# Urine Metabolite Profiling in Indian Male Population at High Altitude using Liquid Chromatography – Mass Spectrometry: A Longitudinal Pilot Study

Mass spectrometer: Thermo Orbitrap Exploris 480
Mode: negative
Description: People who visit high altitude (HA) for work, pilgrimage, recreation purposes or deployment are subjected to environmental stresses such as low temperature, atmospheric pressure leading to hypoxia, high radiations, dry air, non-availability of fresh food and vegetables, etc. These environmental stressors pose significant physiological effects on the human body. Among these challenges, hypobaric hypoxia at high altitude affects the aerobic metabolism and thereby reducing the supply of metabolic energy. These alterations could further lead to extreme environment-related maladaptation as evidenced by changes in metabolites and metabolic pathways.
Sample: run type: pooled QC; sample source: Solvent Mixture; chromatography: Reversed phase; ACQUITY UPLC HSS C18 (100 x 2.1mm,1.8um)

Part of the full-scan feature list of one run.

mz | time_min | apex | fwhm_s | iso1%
242.0661 | 2.79 | 3.5e6 | 11 | -
248.9700 | 2.80 | 1.4e7 | 7 | 7
119.0347 | 2.80 | 1.1e7 | 7 | -
128.0350 | 2.80 | 1.1e7 | 8 | -
293.0535 | 2.80 | 6.0e6 | 7 | 12
493.0209 | 2.80 | 5.6e6 | 5 | 13
412.0552 | 2.80 | 4.0e6 | 5 | -
260.0765 | 2.80 | 3.0e6 | 12 | 13
230.0119 | 2.80 | 2.5e6 | 7 | -
325.9634 | 2.80 | 2.3e6 | 6 | -
515.0027 | 2.80 | 2.1e6 | 5 | -
247.0064 | 2.80 | 2.1e6 | 7 | -
353.9945 | 2.80 | 1.9e6 | 9 | -
262.9857 | 2.80 | 1.9e6 | 6 | -
545.0555 | 2.80 | 1.8e6 | 6 | -
303.0822 | 2.82 | 5.1e6 | 7 | 13
173.0449 | 2.82 | 3.5e6 | 8 | -
425.0952 | 2.82 | 2.0e6 | 6 | -
119.0348 | 2.84 | 1.0e7 | 8 | -
173.0812 | 2.84 | 3.9e6 | 8 | -
198.0400 | 2.84 | 2.8e6 | 3 | -
220.9752 | 2.85 | 7.3e6 | 3 | -
290.0870 | 2.85 | 2.2e6 | 10 | 16
289.9965 | 2.85 | 1.9e6 | 6 | -
234.9908 | 2.85 | 1.9e6 | 7 | -
158.0817 | 2.88 | 1.8e6 | 18 | -
198.0401 | 2.90 | 6.2e6 | 6 | 10
123.0561 | 2.90 | 3.1e6 | 8 | -
123.0085 | 2.90 | 2.4e6 | 8 | -
270.1084 | 2.90 | 2.1e6 | 8 | -
255.0435 | 2.90 | 2.1e6 | 7 | -
167.0455 | 2.92 | 1.6e7 | 8 | 8
125.0241 | 2.92 | 1.1e7 | 12 | 9
161.0813 | 2.92 | 5.9e6 | 4 | -
456.0258 | 2.92 | 4.3e6 | 6 | 17
111.0085 | 2.92 | 4.1e6 | 14 | -
432.9498 | 2.92 | 3.7e6 | 5 | -
410.9680 | 2.92 | 3.6e6 | 5 | -
314.0506 | 2.92 | 3.1e6 | 11 | 17
284.9370 | 2.92 | 3.1e6 | 6 | -
777.1096 | 2.92 | 1.8e6 | 6 | 41
571.1217 | 2.93 | 2.9e6 | 7 | 19
249.0064 | 2.93 | 2.8e6 | 9 | -
243.1340 | 2.93 | 2.8e6 | 11 | -
154.9981 | 2.93 | 2.4e6 | 13 | -
128.0350 | 2.95 | 1.2e7 | 9 | -
204.9857 | 2.95 | 4.7e6 | 11 | -
131.0346 | 2.95 | 3.9e6 | 5 | -
151.0607 | 2.95 | 3.6e6 | 13 | 10
336.0713 | 2.95 | 3.4e6 | 9 | -
133.0502 | 2.95 | 2.8e6 | 24 | -
246.9908 | 2.97 | 1.6e7 | 8 | 10
262.0744 | 2.97 | 5.7e6 | 9 | 10
340.0659 | 2.97 | 4.6e6 | 11 | 22
159.0657 | 2.97 | 3.0e6 | 20 | -
149.0715 | 2.97 | 2.3e6 | 7 | -
521.1392 | 2.97 | 1.8e6 | 10 | 25
197.8072 | 2.98 | 1.1e7 | 6 | -
175.0605 | 2.98 | 4.6e6 | 5 | 11
195.8101 | 3.00 | 8.2e6 | 7 | -
342.0816 | 3.00 | 4.3e6 | 8 | 17
151.0607 | 3.01 | 3.4e6 | 16 | -
463.1010 | 3.03 | 5.9e6 | 13 | -
401.1104 | 3.03 | 5.5e6 | 13 | 21
575.1973 | 3.03 | 3.7e6 | 7 | 26
731.2755 | 3.03 | 3.5e6 | 11 | 29
112.0514 | 3.03 | 2.8e6 | 77 | -
124.0401 | 3.03 | 2.4e6 | 9 | -
203.0013 | 3.03 | 2.2e6 | 7 | -
111.0449 | 3.03 | 1.8e6 | 8 | -
497.1758 | 3.05 | 2.2e6 | 6 | 22
165.0663 | 3.05 | 2.1e6 | 8 | -
128.0350 | 3.06 | 1.0e7 | 10 | -
243.9911 | 3.08 | 5.5e6 | 8 | 12
450.1249 | 3.08 | 2.4e6 | 6 | 23
198.0764 | 3.08 | 2.1e6 | 9 | -
117.0554 | 3.09 | 1.5e7 | 7 | 5
199.8042 | 3.09 | 7.8e6 | 11 | -
145.0502 | 3.09 | 2.8e6 | 16 | -
599.1166 | 3.11 | 3.5e6 | 5 | 21
594.1376 | 3.11 | 2.6e6 | 6 | 32
149.0465 | 3.13 | 8.3e6 | 8 | 7
281.0880 | 3.13 | 6.8e6 | 8 | 13
210.0399 | 3.13 | 4.3e6 | 4 | -
153.0187 | 3.13 | 3.2e6 | 5 | -
296.0989 | 3.13 | 2.5e6 | 8 | -
515.0705 | 3.13 | 2.2e6 | 6 | -
128.0350 | 3.14 | 1.2e7 | 6 | -
461.9788 | 3.14 | 5.3e6 | 5 | 27
510.0915 | 3.14 | 5.2e6 | 6 | 21
483.9606 | 3.14 | 2.7e6 | 6 | -
307.9528 | 3.14 | 2.7e6 | 6 | -
466.9577 | 3.14 | 2.3e6 | 6 | -
254.9571 | 3.14 | 2.2e6 | 7 | -
148.0397 | 3.14 | 2.1e6 | 4 | -
195.8101 | 3.16 | 1.1e7 | 12 | 3
583.1507 | 3.16 | 2.1e6 | 7 | 37
201.8013 | 3.16 | 1.9e6 | 14 | -
117.0554 | 3.18 | 1.5e7 | 12 | -
260.0223 | 3.18 | 3.2e6 | 10 | 14
211.0828 | 3.18 | 2.1e6 | 9 | -
439.0435 | 3.18 | 1.9e6 | 7 | 17
248.9700 | 3.18 | 1.8e6 | 9 | -
230.9958 | 3.19 | 4.1e6 | 11 | 10
166.0503 | 3.19 | 2.9e6 | 10 | 8
210.0399 | 3.21 | 9.1e6 | 8 | 10
498.0627 | 3.22 | 3.2e6 | 6 | 25
477.0624 | 3.22 | 2.4e6 | 8 | 37
293.0867 | 3.24 | 6.7e6 | 14 | -
571.1218 | 3.24 | 5.6e6 | 7 | 21
480.1062 | 3.24 | 2.8e6 | 6 | -
261.0064 | 3.24 | 2.4e6 | 7 | -
295.0924 | 3.24 | 2.0e6 | 8 | -
128.0350 | 3.26 | 1.1e7 | 12 | -
539.1255 | 3.26 | 7.3e6 | 6 | 33
317.0502 | 3.26 | 7.2e6 | 9 | 14
286.0557 | 3.26 | 2.9e6 | 8 | 13
133.0502 | 3.26 | 2.6e6 | 13 | -
367.0259 | 3.26 | 1.8e6 | 8 | -
274.0016 | 3.27 | 3.6e6 | 8 | 7
615.1477 | 3.27 | 2.3e6 | 5 | 28
175.0241 | 3.27 | 1.9e6 | 12 | -
291.0410 | 3.27 | 1.8e6 | 7 | -
218.9960 | 3.29 | 1.2e7 | 5 | 9
352.1135 | 3.29 | 4.0e6 | 8 | 19
338.0869 | 3.29 | 4.0e6 | 7 | 21
186.0401 | 3.29 | 3.7e6 | 6 | -
357.0812 | 3.29 | 3.3e6 | 7 | 20
142.0505 | 3.29 | 2.7e6 | 7 | -
174.0765 | 3.29 | 1.8e6 | 7 | -
202.0713 | 3.29 | 1.8e6 | 8 | -
345.0812 | 3.31 | 1.4e7 | 7 | 17
276.0536 | 3.31 | 1.3e7 | 7 | 13
205.0709 | 3.31 | 4.3e6 | 7 | 11
162.0224 | 3.31 | 4.1e6 | 7 | -
153.0188 | 3.31 | 3.5e6 | 12 | -
113.0242 | 3.31 | 2.9e6 | 24 | -
264.0901 | 3.32 | 4.0e6 | 8 | -
303.0710 | 3.32 | 3.9e6 | 9 | 17
208.0640 | 3.32 | 3.9e6 | 5 | -
152.0348 | 3.32 | 3.3e6 | 10 | -
500.0783 | 3.32 | 3.2e6 | 5 | -
210.0256 | 3.32 | 2.5e6 | 6 | 25
288.0537 | 3.32 | 2.1e6 | 5 | -
158.0817 | 3.34 | 1.1e7 | 10 | 9
263.0220 | 3.34 | 6.7e6 | 11 | 13
731.0978 | 3.34 | 6.4e6 | 5 | 34
212.0014 | 3.34 | 4.9e6 | 7 | -
229.1185 | 3.34 | 4.1e6 | 10 | 16
507.0729 | 3.36 | 7.1e6 | 6 | 16
199.8042 | 3.37 | 6.8e6 | 8 | -
327.9789 | 3.37 | 2.4e6 | 18 | -
230.0042 | 3.39 | 8.5e6 | 10 | -
220.0641 | 3.39 | 6.1e6 | 12 | -
527.1180 | 3.39 | 6.0e6 | 7 | 20
231.0090 | 3.39 | 3.3e6 | 13 | -
226.3883 | 3.39 | 2.7e6 | 11 | -
478.0574 | 3.39 | 2.7e6 | 8 | -
131.0346 | 3.41 | 1.0e7 | 8 | -
758.1373 | 3.41 | 9.7e6 | 6 | 30
574.0895 | 3.41 | 6.0e6 | 15 | 25
280.0121 | 3.41 | 4.3e6 | 5 | -
296.0989 | 3.41 | 3.7e6 | 8 | -
814.1521 | 3.41 | 2.1e6 | 7 | 42
957.1226 | 3.41 | 2.1e6 | 9 | 47
757.1309 | 3.41 | 2.0e6 | 6 | -
714.0325 | 3.41 | 2.0e6 | 11 | 29
107.0374 | 3.42 | 3.2e6 | 12 | -
160.8414 | 3.42 | 3.0e6 | 19 | -
583.1329 | 3.42 | 2.7e6 | 9 | 24
506.0887 | 3.44 | 1.0e7 | 17 | 22
230.0179 | 3.46 | 8.3e6 | 14 | -
737.1084 | 3.46 | 2.3e6 | 14 | -
530.0813 | 3.47 | 9.5e6 | 7 | 19
128.0350 | 3.47 | 8.6e6 | 8 | -
126.0306 | 3.47 | 7.3e6 | 12 | 8
299.0621 | 3.47 | 7.2e6 | 6 | 13
761.1009 | 3.47 | 3.5e6 | 6 | -
220.9751 | 3.47 | 2.2e6 | 8 | -
230.0059 | 3.49 | 9.6e6 | 10 | -
231.0116 | 3.49 | 7.4e6 | 16 | -
199.8041 | 3.49 | 6.5e6 | 7 | -
127.0146 | 3.49 | 3.3e6 | 222 | -
498.9868 | 3.49 | 2.2e6 | 16 | -
483.0129 | 3.51 | 1.5e7 | 17 | 18
131.0346 | 3.51 | 1.2e7 | 9 | 9
195.8100 | 3.51 | 1.1e7 | 19 | -
394.1337 | 3.51 | 3.8e6 | 8 | -
162.8384 | 3.51 | 3.4e6 | 16 | -
625.1530 | 3.51 | 3.1e6 | 7 | 27
359.0538 | 3.53 | 2.1e6 | 13 | -
515.1067 | 3.54 | 4.0e6 | 6 | 25
320.0641 | 3.54 | 3.4e6 | 7 | -
190.9812 | 3.54 | 3.2e6 | 5 | -
977.1454 | 3.54 | 1.8e6 | 6 | -
234.0430 | 3.56 | 2.2e6 | 9 | -
175.0605 | 3.56 | 2.2e6 | 8 | -
143.0345 | 3.58 | 3.8e6 | 10 | -
329.0864 | 3.58 | 2.3e6 | 7 | -
516.0908 | 3.58 | 2.0e6 | 6 | -
